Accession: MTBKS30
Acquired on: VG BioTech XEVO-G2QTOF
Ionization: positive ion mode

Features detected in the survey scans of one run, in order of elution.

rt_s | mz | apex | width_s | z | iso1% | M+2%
791 | 111.985 | 2.8e2 | 4 | - | - | -
791 | 131.930 | 1.7e2 | 10 | - | - | -
791 | 183.960 | 1.4e2 | 14 | - | - | -
792 | 114.970 | 2.6e2 | 19 | - | - | -
792 | 115.961 | 1.3e2 | 8 | - | - | -
793 | 208.943 | 1.5e2 | 6 | - | - | -
793 | 230.949 | 1.5e2 | 10 | - | - | -
793 | 142.993 | 1.4e2 | 6 | - | - | -
793 | 184.964 | 1.8e2 | 13 | - | - | -
793 | 193.931 | 1.6e2 | 6 | - | - | -
793 | 185.948 | 1.3e2 | 11 | - | - | -
794 | 126.969 | 1.9e2 | 6 | - | - | -
794 | 135.948 | 1.6e2 | 4 | - | - | -
794 | 187.956 | 1.6e2 | 6 | - | - | -
794 | 172.977 | 1.6e2 | 5 | - | - | -
794 | 145.929 | 2.6e2 | 5 | - | - | -
794 | 163.938 | 2.3e2 | 4 | - | - | -
794 | 246.867 | 1.4e2 | 6 | - | - | -
797 | 131.970 | 2.2e2 | 8 | - | - | -
797 | 145.957 | 2.1e2 | 7 | - | - | -
797 | 183.989 | 1.6e2 | 11 | - | - | -
797 | 90.009 | 1.5e2 | 4 | - | - | -
797 | 180.992 | 1.3e2 | 7 | - | - | -
797 | 137.968 | 1.4e2 | 3 | - | - | -
798 | 182.965 | 3.3e2 | 6 | - | - | -
798 | 186.984 | 2.5e2 | 9 | - | - | -
799 | 131.965 | 1.5e2 | 8 | - | - | -
800 | 130.008 | 2.0e2 | 4 | - | - | -
800 | 146.935 | 1.2e2 | 7 | - | - | -
801 | 96.960 | 4.1e2 | 16 | - | - | -
802 | 241.881 | 2.6e2 | 4 | - | - | -
802 | 258.885 | 2.6e2 | 19 | - | - | -
802 | 287.889 | 1.4e2 | 5 | - | - | -
802 | 149.935 | 1.3e2 | 6 | - | - | -
803 | 131.969 | 1.8e2 | 12 | - | - | -
803 | 187.957 | 1.4e2 | 5 | - | - | -
805 | 200.975 | 1.9e2 | 5 | - | - | -
805 | 195.995 | 1.6e2 | 5 | - | - | -
805 | 107.949 | 2.6e2 | 8 | - | - | -
805 | 145.953 | 2.6e2 | 5 | - | - | -
806 | 142.959 | 3.5e2 | 21 | - | - | -
806 | 171.990 | 3.1e2 | 7 | - | - | -
806 | 96.958 | 2.3e2 | 4 | - | - | -
806 | 112.016 | 1.4e2 | 3 | - | - | -
806 | 208.947 | 1.4e2 | 9 | - | - | -
807 | 136.946 | 1.6e2 | 9 | - | - | -
807 | 140.994 | 2.1e2 | 11 | - | - | -
807 | 153.128 | 1.3e2 | 10 | - | - | -
808 | 157.999 | 2.5e2 | 4 | - | - | -
808 | 110.018 | 2.3e2 | 5 | - | - | -
808 | 187.961 | 1.9e2 | 3 | - | - | -
808 | 263.864 | 1.4e2 | 4 | - | - | -
808 | 193.927 | 1.3e2 | 7 | - | - | -
809 | 199.987 | 1.9e2 | 7 | - | - | -
809 | 164.948 | 1.3e2 | 5 | - | - | -
809 | 241.881 | 2.4e2 | 11 | - | - | -
809 | 169.967 | 1.3e2 | 2 | - | - | -
810 | 145.951 | 2.4e2 | 9 | - | - | -
811 | 145.927 | 3.5e2 | 14 | - | - | -
811 | 187.957 | 1.9e2 | 3 | - | - | -
811 | 89.940 | 1.9e2 | 5 | - | - | -
811 | 275.880 | 1.7e2 | 4 | - | - | -
811 | 171.150 | 1.2e2 | 4 | - | - | -
813 | 145.956 | 1.5e2 | 3 | - | - | -
813 | 126.971 | 1.3e2 | 5 | - | - | -
813 | 172.978 | 1.3e2 | 6 | - | - | -
813 | 131.930 | 2.0e2 | 8 | - | - | -
813 | 114.967 | 1.9e2 | 7 | - | - | -
813 | 125.966 | 1.2e2 | 4 | - | - | -
814 | 117.940 | 1.3e2 | 7 | - | - | -
815 | 183.985 | 1.9e2 | 4 | - | - | -
815 | 171.988 | 1.7e2 | 2 | - | - | -
816 | 142.957 | 3.8e2 | 6 | - | - | -
816 | 161.969 | 2.0e2 | 21 | - | - | -
816 | 106.992 | 1.3e2 | 4 | - | - | -
816 | 107.950 | 3.8e2 | 19 | - | - | -
816 | 133.949 | 1.5e2 | 3 | - | - | -
816 | 276.893 | 1.4e2 | 2 | - | - | -
818 | 154.969 | 2.7e2 | 5 | - | - | -
818 | 128.970 | 1.4e2 | 3 | - | - | -
818 | 117.934 | 4.4e2 | 24 | - | - | -
818 | 169.975 | 1.4e2 | 5 | - | - | -
818 | 187.953 | 1.3e2 | 4 | - | - | -
819 | 201.954 | 1.4e2 | 5 | - | - | -
819 | 263.864 | 1.3e2 | 6 | - | - | -
819 | 131.971 | 1.2e2 | 7 | - | - | -
819 | 258.885 | 3.1e2 | 5 | - | - | -
821 | 184.988 | 3.5e2 | 5 | - | - | -
821 | 154.966 | 2.6e2 | 4 | - | - | -
822 | 164.943 | 2.4e2 | 7 | - | - | -
822 | 131.931 | 1.3e2 | 3 | - | - | -
822 | 145.958 | 1.7e2 | 5 | - | - | -
822 | 89.941 | 1.4e2 | 5 | - | - | -
824 | 258.880 | 2.1e2 | 4 | - | - | -
824 | 263.859 | 1.9e2 | 6 | - | - | -
824 | 202.955 | 1.3e2 | 4 | - | - | -
825 | 145.952 | 2.0e2 | 4 | - | - | -
826 | 184.978 | 1.6e2 | 4 | - | - | -
826 | 246.861 | 2.4e2 | 6 | - | - | -
826 | 235.873 | 1.8e2 | 3 | - | - | -
826 | 258.884 | 1.5e2 | 3 | - | - | -
826 | 182.961 | 3.2e2 | 14 | - | - | -
827 | 100.931 | 3.3e2 | 5 | - | - | -
830 | 116.945 | 1.3e2 | 8 | - | - | -
830 | 154.966 | 2.4e2 | 3 | - | - | -
830 | 213.921 | 1.3e2 | 4 | - | - | -
830 | 169.973 | 1.2e2 | 4 | - | - | -
830 | 117.931 | 3.0e2 | 2 | - | - | -
830 | 164.943 | 2.4e2 | 5 | 1 | 19 | -
830 | 137.965 | 1.3e2 | 4 | - | - | -
831 | 145.930 | 4.3e2 | 5 | - | - | -
831 | 172.977 | 1.7e2 | 11 | - | - | -
831 | 164.947 | 3.2e2 | 16 | - | - | -
831 | 235.867 | 1.4e2 | 7 | - | - | -
832 | 143.956 | 4.2e2 | 2 | - | - | -
832 | 116.948 | 1.8e2 | 9 | - | - | -
833 | 106.991 | 1.2e2 | 3 | - | - | -
833 | 184.984 | 3.2e2 | 25 | - | - | -
833 | 158.003 | 2.0e2 | 3 | - | - | -
833 | 131.930 | 1.4e2 | 13 | - | - | -
833 | 128.970 | 1.2e2 | 4 | - | - | -
833 | 163.962 | 1.2e2 | 4 | - | - | -
833 | 111.966 | 1.3e2 | 3 | - | - | -
833 | 201.953 | 1.2e2 | 5 | - | - | -
834 | 100.931 | 2.5e2 | 6 | - | - | -
834 | 147.933 | 2.4e2 | 6 | - | - | -
834 | 145.956 | 1.9e2 | 8 | - | - | -
834 | 133.947 | 1.7e2 | 2 | - | - | -
834 | 178.941 | 1.4e2 | 5 | - | - | -
835 | 182.963 | 2.8e2 | 6 | - | - | -
836 | 145.952 | 3.2e2 | 5 | - | - | -
836 | 263.866 | 1.6e2 | 7 | - | - | -
838 | 97.969 | 4.5e2 | 13 | - | - | -
838 | 172.979 | 1.5e2 | 4 | - | - | -
839 | 183.987 | 1.3e2 | 5 | - | - | -
841 | 89.939 | 1.5e2 | 2 | - | - | -
841 | 119.942 | 1.5e2 | 3 | - | - | -
841 | 154.988 | 1.5e2 | 5 | - | - | -
842 | 263.868 | 1.4e2 | 3 | - | - | -
842 | 164.948 | 2.6e2 | 4 | - | - | -
842 | 142.955 | 2.3e2 | 2 | - | - | -
842 | 246.859 | 1.3e2 | 5 | - | - | -
842 | 161.973 | 1.8e2 | 9 | - | - | -
843 | 178.947 | 3.3e2 | 3 | - | - | -
844 | 235.870 | 1.8e2 | 12 | - | - | -
844 | 136.949 | 2.9e2 | 6 | - | - | -
847 | 258.890 | 1.5e2 | 7 | - | - | -
848 | 161.966 | 1.4e2 | 4 | - | - | -
848 | 263.868 | 1.3e2 | 2 | - | - | -
848 | 133.948 | 1.6e2 | 2 | - | - | -
850 | 186.979 | 1.6e2 | 5 | - | - | -
851 | 164.948 | 2.7e2 | 9 | - | - | -
851 | 156.967 | 1.9e2 | 3 | - | - | -
851 | 178.947 | 2.6e2 | 9 | - | - | -
851 | 140.995 | 1.4e2 | 6 | - | - | -
851 | 147.932 | 1.4e2 | 2 | - | - | -
852 | 158.004 | 1.9e2 | 11 | - | - | -
852 | 133.949 | 1.6e2 | 2 | - | - | -
854 | 136.954 | 3.3e2 | 3 | - | - | -
854 | 160.969 | 1.7e2 | 3 | - | - | -
854 | 106.989 | 1.3e2 | 4 | - | - | -
856 | 158.000 | 1.4e2 | 7 | - | - | -
856 | 142.959 | 3.1e2 | 5 | - | - | -
856 | 161.971 | 1.9e2 | 7 | - | - | -
856 | 130.010 | 1.3e2 | 4 | - | - | -
857 | 184.959 | 1.6e2 | 5 | - | - | -
857 | 182.958 | 1.5e2 | 5 | - | - | -
857 | 164.947 | 2.2e2 | 3 | 1 | 17 | -
858 | 171.991 | 1.4e2 | 2 | - | - | -
858 | 136.951 | 3.1e2 | 9 | - | - | -
858 | 169.977 | 1.3e2 | 2 | - | - | -
858 | 154.969 | 2.5e2 | 9 | - | - | -
858 | 156.970 | 1.6e2 | 4 | - | - | -
858 | 131.972 | 1.3e2 | 3 | - | - | -
859 | 89.939 | 2.3e2 | 10 | - | - | -
859 | 235.866 | 1.8e2 | 2 | - | - | -
859 | 182.962 | 2.7e2 | 3 | - | - | -
859 | 158.004 | 2.4e2 | 2 | - | - | -
860 | 184.962 | 1.3e2 | 5 | - | - | -
860 | 142.963 | 3.3e2 | 7 | - | - | -
860 | 178.948 | 1.6e2 | 4 | - | - | -
860 | 187.959 | 1.4e2 | 10 | - | - | -
860 | 156.962 | 1.3e2 | 5 | - | - | -
861 | 145.953 | 2.0e2 | 4 | - | - | -
861 | 133.949 | 1.6e2 | 5 | - | - | -
861 | 263.861 | 1.3e2 | 9 | - | - | -
861 | 96.957 | 1.2e2 | 4 | - | - | -
862 | 202.953 | 1.4e2 | 3 | - | - | -
862 | 178.943 | 1.9e2 | 3 | - | - | -
862 | 258.891 | 1.9e2 | 5 | - | - | -
862 | 100.933 | 1.4e2 | 3 | - | - | -
864 | 223.065 | 1.3e2 | 5 | - | - | -
864 | 112.960 | 1.3e2 | 4 | - | - | -
865 | 96.961 | 3.2e2 | 12 | - | - | -
865 | 133.952 | 1.4e2 | 4 | - | - | -
865 | 195.913 | 1.3e2 | 3 | - | - | -
865 | 156.967 | 2.3e2 | 10 | - | - | -
866 | 223.069 | 1.4e2 | 3 | - | - | -
866 | 107.949 | 3.5e2 | 4 | - | - | -
866 | 145.956 | 2.7e2 | 2 | - | - | -
